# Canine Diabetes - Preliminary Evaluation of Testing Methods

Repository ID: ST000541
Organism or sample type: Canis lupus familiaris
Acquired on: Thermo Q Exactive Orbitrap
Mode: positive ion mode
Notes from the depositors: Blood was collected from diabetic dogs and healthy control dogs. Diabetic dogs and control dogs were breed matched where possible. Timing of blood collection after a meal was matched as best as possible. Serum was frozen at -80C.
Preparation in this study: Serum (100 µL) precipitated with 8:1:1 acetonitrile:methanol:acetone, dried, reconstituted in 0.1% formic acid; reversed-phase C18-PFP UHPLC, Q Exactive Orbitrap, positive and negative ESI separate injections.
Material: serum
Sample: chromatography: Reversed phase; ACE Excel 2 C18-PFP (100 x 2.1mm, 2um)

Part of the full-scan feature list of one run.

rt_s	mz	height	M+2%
770	89.507	1.1e6	-
771	296.138	2.6e5	-
771	227.200	2.1e5	-
771	223.132	2.0e5	-
772	623.452	1.7e5	-
772	82.022	2.2e5	-
772	89.008	4.7e5	-
772	165.113	1.7e5	-
773	478.292	7.7e5	6
773	84.064	3.8e5	-
774	299.218	2.2e5	-
774	251.163	2.2e5	-
774	294.263	2.1e5	-
774	277.237	1.8e5	-
774	89.507	1.3e6	-
774	91.008	2.2e5	-
774	502.292	1.1e6	5
775	455.344	2.0e5	-
775	528.391	1.8e5	-
775	270.623	1.7e5	-
775	396.331	1.8e5	-
775	526.292	8.3e5	7
775	99.014	1.9e5	-
775	111.051	1.8e5	-
775	118.028	1.7e5	-
776	133.033	3.3e5	-
776	92.503	1.7e5	-
776	89.008	4.5e5	-
776	110.989	1.8e5	-
777	317.268	4.9e5	-
777	228.124	4.5e5	-
777	255.192	2.6e5	-
777	185.153	2.6e5	-
777	281.247	6.4e5	-
777	219.137	4.8e5	-
777	339.250	2.3e5	-
777	229.121	2.0e5	-
777	89.008	3.9e5	-
777	484.384	2.1e5	-
778	233.211	2.3e5	-
778	111.051	1.7e5	-
778	287.134	2.9e5	-
778	287.633	7.0e5	-
778	289.630	6.0e5	-
779	566.321	9.6e5	-
779	184.073	2.2e5	-
779	301.630	4.5e5	-
779	89.008	3.8e5	-
779	300.633	1.2e6	-
779	299.633	5.7e5	-
779	299.134	1.8e5	-
780	233.189	3.4e5	-
780	312.632	3.1e5	-
780	91.008	1.7e5	-
780	303.646	3.5e5	-
780	590.320	2.7e5	-
780	440.357	2.9e5	-
781	89.507	1.1e6	-
781	250.118	4.9e5	-
781	89.008	4.5e5	-
781	116.524	2.4e5	-
782	89.507	1.2e6	-
782	266.609	2.4e5	-
782	259.190	2.6e5	-
782	268.607	2.1e5	-
782	500.274	1.7e5	-
782	279.609	4.6e5	-
782	282.623	3.2e5	-
782	267.609	5.0e5	-
782	258.623	4.9e5	-
782	280.607	2.1e5	-
782	278.609	2.0e5	-
783	270.623	4.6e5	-
783	291.609	3.1e5	-
783	482.323	1.3e6	4
783	111.051	1.7e5	-
783	92.503	1.8e5	-
783	89.507	1.2e6	-
783	197.190	2.2e5	-
783	396.331	3.6e5	-
784	494.323	3.2e5	-
784	91.008	2.0e5	-
784	89.507	1.1e6	-
785	209.153	7.5e5	-
785	104.107	7.6e5	-
785	357.260	1.7e5	-
786	313.630	3.8e5	-
786	312.632	8.8e5	-
786	303.646	8.4e5	-
786	311.633	3.8e5	-
786	352.306	4.2e5	-
786	311.134	1.8e5	-
786	299.633	1.2e6	-
786	299.134	4.5e5	-
786	313.134	3.6e5	-
786	304.148	3.0e5	-
786	561.799	1.7e5	-
787	301.630	1.0e6	-
787	120.025	6.7e5	-
787	590.320	5.0e5	-
